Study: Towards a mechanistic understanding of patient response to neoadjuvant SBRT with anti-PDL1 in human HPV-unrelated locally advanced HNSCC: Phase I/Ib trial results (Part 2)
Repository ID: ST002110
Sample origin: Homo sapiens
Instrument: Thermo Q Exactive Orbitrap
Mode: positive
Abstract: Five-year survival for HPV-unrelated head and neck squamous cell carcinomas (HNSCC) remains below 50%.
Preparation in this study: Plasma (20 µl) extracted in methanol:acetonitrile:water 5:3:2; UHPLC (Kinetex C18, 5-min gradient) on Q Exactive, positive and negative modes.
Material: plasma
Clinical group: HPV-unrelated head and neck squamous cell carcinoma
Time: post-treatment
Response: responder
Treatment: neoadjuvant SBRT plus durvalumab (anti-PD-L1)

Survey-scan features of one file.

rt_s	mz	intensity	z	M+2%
33	190.979	1.7e6	-	-
33	149.953	9.5e5	-	-
33	192.976	9.2e5	-	-
33	194.975	6.4e5	-	-
33	151.950	4.8e5	-	-
34	156.984	6.7e5	-	-
34	299.971	3.8e5	-	-
35	141.006	9.7e5	1	47
35	265.015	3.5e6	1	26
35	223.989	1.1e6	1	25
35	182.033	6.6e5	-	-
35	270.964	6.1e5	1	52
35	353.947	5.7e5	1	-
35	165.051	5.3e5	-	-
35	159.024	4.9e5	-	-
36	82.537	3.7e7	1	-
36	128.019	1.2e7	1	14
36	110.009	7.7e6	1	14
36	152.036	5.6e6	1	6
36	100.024	5.5e6	1	15
36	83.536	5.3e6	-	-
36	83.037	4.8e6	-	-
36	164.067	4.3e6	1	14
36	124.041	3.9e6	1	5
36	82.014	3.3e6	1	15
36	83.039	2.3e6	-	-
36	192.062	2.3e6	1	16
36	241.999	1.7e6	1	25
36	169.046	9.8e5	-	-
36	118.035	7.5e5	1	-
36	91.542	6.9e5	-	-
36	95.545	5.5e5	-	-
36	74.033	4.6e5	-	-
36	151.035	4.9e7	1	13
36	94.045	4.1e7	1	-
36	123.040	3.2e7	1	13
36	239.966	8.4e6	1	14
36	73.532	7.8e6	-	-
36	280.993	6.5e6	1	16
36	95.044	6.4e6	-	-
36	94.545	4.1e6	-	-
36	257.977	3.4e6	1	16
36	141.051	3.1e6	1	13
36	94.547	2.7e6	-	-
36	369.924	1.5e6	-	-
36	216.950	1.4e6	1	15
36	129.020	1.4e6	-	-
36	74.531	1.2e6	-	-
36	74.032	8.7e5	-	-
36	146.030	7.7e5	-	-
36	71.029	7.4e5	-	-
36	198.940	7.4e5	-	-
36	286.941	7.0e5	-	-
36	234.961	6.9e5	-	-
36	245.915	6.3e5	-	-
36	458.855	5.2e5	-	-
36	147.516	4.2e5	-	-
36	165.067	4.0e5	-	-
36	274.914	4.0e5	-	-
36	142.052	4.0e5	-	-
36	315.941	3.9e5	-	-
36	102.034	1.6e8	1	2
36	90.526	1.4e8	1	2
36	167.013	1.1e8	1	-
36	125.986	9.7e7	1	1
36	81.520	7.8e7	-	-
36	143.997	3.4e7	1	1
36	97.991	2.7e7	1	1
36	139.018	2.4e7	1	1
36	70.013	2.3e7	-	-
36	255.944	2.2e7	1	1
36	102.535	1.4e7	-	-
36	111.039	1.2e7	-	-
36	122.547	1.1e7	-	-
36	91.027	9.3e6	-	-
36	296.970	8.4e6	1	2
36	84.960	7.7e6	-	-
36	208.039	6.5e6	1	-
36	102.970	5.1e6	-	-
36	232.928	5.0e6	1	-
36	116.002	4.9e6	-	-
36	82.022	4.5e6	-	-
36	214.917	4.4e6	-	-
36	147.113	3.6e6	1	-
36	120.981	3.0e6	-	-
36	273.954	3.0e6	1	-
36	385.901	2.8e6	1	-
36	102.533	2.3e6	-	-
36	171.006	2.3e6	-	-
36	156.077	2.2e6	1	-
36	185.023	1.8e6	-	-
36	129.979	1.8e6	-	-
36	83.517	1.7e6	-	-
36	130.086	1.6e6	1	-
36	171.992	1.2e6	-	-
36	250.938	1.2e6	-	-
36	133.097	1.1e6	-	-
36	103.032	1.1e6	-	-
36	70.514	9.7e5	-	-
36	162.007	9.4e5	-	-
36	259.936	9.1e5	-	-
36	266.927	8.3e5	-	-
36	180.044	8.3e5	-	-
36	82.019	8.1e5	-	-
36	147.990	8.0e5	-	-
36	100.033	7.8e5	-	-
36	307.954	7.7e5	-	-
36	344.875	7.1e5	-	-
36	213.018	7.0e5	-	-
36	116.071	6.5e5	-	-
36	464.872	6.1e5	-	-
36	143.011	6.0e5	-	-
36	181.028	6.0e5	-	-
36	426.928	6.0e5	-	-
36	396.885	5.9e5	-	-
36	104.523	5.5e5	-	-
36	168.010	5.5e5	-	-
36	109.042	5.3e5	-	-
36	72.009	5.0e5	-	-
36	453.889	4.9e5	-	-
36	474.833	4.8e5	-	-
36	186.044	4.7e5	-	-
36	333.447	4.5e5	-	-
36	140.002	4.4e5	-	-
36	362.886	4.4e5	-	-
36	97.534	4.3e5	-	-
36	146.499	4.0e5	-	-
36	114.558	3.8e5	-	-
37	79.018	1.7e7	-	-
37	99.531	1.3e7	-	-
37	350.892	3.4e6	-	-
37	282.905	3.2e6	-	-
37	88.023	2.5e6	-	-
37	91.024	1.5e6	-	-
37	323.931	1.4e6	-	-
37	334.914	1.1e6	-	-
37	111.541	1.1e6	-	-
37	412.862	1.0e6	-	-
37	480.850	9.9e5	-	-
37	91.524	8.3e5	-	-
37	402.902	6.3e5	-	-
37	140.068	5.8e5	-	-
37	79.520	5.7e5	-	-
37	220.934	1.0e7	1	2
37	193.974	3.0e6	-	-
37	152.947	3.0e6	-	-
37	418.879	2.6e6	-	-
37	486.866	1.7e6	-	-
37	554.854	1.2e6	-	-
37	622.841	9.6e5	-	-
37	204.957	8.4e5	-	-
37	170.958	7.8e5	-	-
37	690.829	6.9e5	-	-
37	758.816	5.6e5	-	-
37	470.889	5.6e5	-	-
37	366.866	4.2e5	-	-
37	826.803	4.1e5	-	-
37	752.800	3.9e5	-	-
37	288.921	1.2e7	1	2
37	356.909	4.2e6	1	-
37	424.896	3.6e6	1	-
37	304.895	3.0e6	1	8
37	492.883	2.4e6	1	-
37	560.871	1.9e6	-	-
37	185.115	1.5e6	-	-
37	272.944	1.5e6	1	-
37	628.858	1.4e6	1	-
37	440.870	1.4e6	-	-
37	372.883	1.2e6	-	-
37	508.857	1.1e6	-	-
37	644.833	7.0e5	-	-
37	340.932	6.4e5	-	-
37	408.919	6.4e5	-	-
37	236.908	4.6e5	-	-
37	261.961	4.3e5	-	-
37	170.092	4.0e5	-	-
37	320.869	3.8e5	-	-
38	696.846	1.2e6	1	-
38	764.833	8.1e5	1	-
38	576.845	7.7e5	-	-
38	832.821	5.6e5	-	-
38	712.820	5.5e5	-	-
38	780.807	5.2e5	-	-
38	900.807	3.8e5	-	-
38	702.863	3.5e6	1	-
38	770.850	2.5e6	1	-
38	838.838	1.6e6	-	-
38	922.799	9.3e5	-	-
38	906.825	9.3e5	-	-
38	684.843	6.0e5	-	-
38	744.843	5.2e5	-	-
38	710.849	5.0e5	-	-
38	676.856	4.9e5	-	-
38	752.830	4.2e5	-	-
38	161.128	4.2e5	-	-
38	169.095	4.2e5	-	-
38	226.951	7.7e7	1	1
38	242.925	3.9e7	1	7
38	158.964	2.4e7	1	1
38	362.926	1.4e7	1	2
38	430.913	1.2e7	1	2
38	378.900	8.9e6	1	7
38	446.887	7.8e6	1	7
38	498.900	7.7e6	1	-
38	294.939	6.5e6	1	-
38	310.912	5.8e6	1	6
38	566.888	5.5e6	1	-
38	514.874	4.9e6	1	-
38	634.875	4.3e6	1	5
38	582.862	3.7e6	1	8
38	650.849	3.4e6	1	8
38	718.837	2.9e6	1	8
38	394.874	2.5e6	-	-
38	462.861	2.4e6	-	-
38	786.824	2.0e6	-	-
38	175.119	1.8e6	1	-
38	530.848	1.6e6	-	-
38	854.811	1.6e6	-	-
38	598.836	1.3e6	-	-
38	666.823	1.2e6	1	-
38	734.810	1.1e6	-	-
38	802.798	9.4e5	-	-
38	189.160	8.7e5	-	-
38	870.785	6.7e5	-	-
38	200.040	6.5e5	-	-
38	135.003	6.3e5	-	-
38	132.003	6.0e5	-	-
38	177.061	5.8e5	-	-
38	178.059	4.9e5	-	-
38	642.862	4.5e5	-	-
38	301.141	4.4e5	-	-
38	938.773	3.9e5	-	-
38	176.936	3.8e5	-	-
38	90.977	5.5e7	1	-
38	258.899	7.9e6	1	13
38	106.950	6.6e6	-	-
38	122.924	6.4e6	-	-
38	174.938	5.5e6	-	-
38	326.886	1.8e6	-	-
38	488.872	1.8e6	-	-
38	190.912	1.3e6	-	-
38	274.873	8.9e5	-	-
38	692.832	8.6e5	-	-
38	124.923	8.6e5	-	-
38	760.820	7.1e5	1	-
38	776.795	7.0e5	-	-
38	828.807	5.5e5	-	-
38	108.949	5.3e5	-	-
38	750.787	3.8e5	-	-
39	216.923	1.9e7	-	-
39	232.896	1.3e7	-	-
39	352.897	3.9e6	-	-
39	420.884	3.0e6	-	-
39	368.871	3.0e6	-	-
39	436.858	2.6e6	-	-
39	284.910	1.7e6	-	-
39	504.845	1.5e6	-	-
39	148.935	1.3e6	-	-
39	255.978	4.7e5	-	-
39	96.922	8.6e6	-	-
39	191.040	8.5e6	1	-
39	112.896	3.6e6	-	-
39	206.894	2.7e6	-	-
39	98.919	2.6e6	-	-
39	222.868	1.7e6	-	-
39	208.891	1.6e6	-	-
39	224.865	1.2e6	-	-
39	114.893	1.2e6	-	-
39	156.042	8.3e5	-	-
39	225.034	5.9e5	-	-
39	134.019	5.2e5	-	-
39	150.014	3.8e5	-	-
39	162.112	1.8e8	1	-
39	104.107	3.5e7	1	-
39	147.076	2.3e7	1	-
39	80.948	1.7e7	-	-
39	130.050	1.3e7	1	-
39	169.058	8.2e6	1	-
39	90.055	7.8e6	1	-
39	219.026	7.7e6	1	7
39	82.945	6.0e6	-	-
39	256.820	3.7e6	-	-
39	138.906	3.4e6	-	-
39	254.823	2.8e6	-	-
39	207.014	2.7e6	1	8
39	196.865	2.3e6	-	-
39	198.862	2.2e6	-	-
39	272.794	2.2e6	-	-
39	120.065	2.0e6	1	-
39	140.903	2.0e6	-	-
39	185.032	1.9e6	-	-
39	258.817	1.8e6	-	-
39	270.797	1.8e6	-	-
39	214.836	1.3e6	-	-
39	212.839	1.3e6	-	-
39	176.103	1.2e6	-	-
39	274.791	1.2e6	-	-
39	84.044	1.2e6	-	-
39	388.711	1.1e6	-	-
39	198.085	1.1e6	-	-
39	248.998	1.0e6	-	-
39	151.048	8.7e5	-	-
39	169.986	8.0e5	-	-
39	332.750	7.9e5	-	-
39	164.029	7.9e5	-	-
39	154.880	7.1e5	-	-
39	200.859	6.8e5	-	-
39	306.957	6.2e5	-	-
39	264.972	5.9e5	-	-
39	180.904	5.7e5	-	-
39	152.032	5.4e5	-	-
39	177.025	5.2e5	-	-
39	106.050	4.4e5	-	-
39	170.854	4.2e5	-	-
39	133.061	4.2e5	-	-
39	148.004	3.8e5	-	-
40	203.052	3.3e7	1	1
40	114.066	1.1e7	-	-
40	193.155	3.3e6	-	-
40	76.076	3.1e6	-	-
40	383.115	2.8e6	-	-
40	148.060	2.4e6	-	-
40	261.011	1.9e6	-	-
40	318.969	1.6e6	-	-
40	244.079	1.4e6	-	-
40	320.966	1.1e6	-	-
40	205.068	1.1e6	-	-
40	164.930	9.9e5	-	-
40	376.928	9.2e5	-	-
40	136.048	8.4e5	-	-
40	378.925	8.3e5	-	-
40	192.024	7.6e5	-	-
40	126.022	7.3e5	-	-
40	263.007	6.5e5	-	-
40	214.006	5.4e5	-	-
40	102.054	4.5e5	-	-
40	392.902	4.0e5	-	-
40	118.086	1.6e8	1	-
40	129.066	8.6e6	1	-
40	80.049	3.5e6	-	-
40	74.096	2.0e6	-	-
40	279.191	1.4e6	-	-
40	231.145	1.0e6	-	-
40	140.068	8.5e5	-	-
40	119.083	4.3e5	-	-
40	323.011	4.3e5	-	-
40	276.119	4.1e5	-	-
40	79.042	3.9e5	-	-
40	359.043	4.3e6	1	-
40	146.118	4.2e6	1	-
40	235.165	3.6e6	-	-
40	375.017	2.1e6	-	-
40	673.116	1.3e6	-	-
40	82.065	1.2e6	-	-
40	417.002	1.1e6	-	-
40	689.089	6.8e5	-	-
40	257.074	5.9e5	-	-
40	517.125	5.8e5	-	-
40	122.027	5.7e5	-	-
40	539.106	5.4e5	-	-
40	695.099	4.0e5	-	-
41	315.079	2.3e8	1	2
41	116.070	8.1e7	1	-
41	331.053	3.4e7	1	7
41	337.061	1.6e7	1	2
41	629.152	6.9e6	1	5
41	353.035	5.3e6	1	6
41	117.074	4.2e6	-	-
41	70.065	4.1e6	-	-
41	217.082	3.6e6	1	-
41	651.134	2.2e6	-	-
41	645.126	2.0e6	1	11
41	607.170	1.9e6	1	7
41	667.108	1.1e6	-	-
41	239.063	1.0e6	-	-
41	76.039	8.3e5	-	-
41	85.028	8.1e5	-	-
41	187.058	7.5e5	-	-
41	943.223	4.1e5	-	-
41	271.089	3.8e5	-	-
41	293.097	4.4e8	1	2
41	204.123	1.3e8	1	1
41	132.102	6.1e7	1	-
41	169.036	2.5e7	1	-
41	72.081	2.1e7	1	-
41	86.096	1.9e7	1	-
41	182.081	1.4e7	1	-
41	137.046	8.0e6	1	5
41	160.060	6.4e6	1	-
41	130.086	6.3e6	1	-
41	249.108	5.3e6	1	-
41	229.154	4.7e6	1	-
41	136.076	4.5e6	1	-
41	158.118	4.3e6	1	-
41	215.016	4.2e6	-	-
41	150.058	4.1e6	1	-
41	144.982	3.5e6	-	-
41	102.128	3.2e6	-	-
41	165.055	3.1e6	1	5
41	144.102	2.8e6	1	-
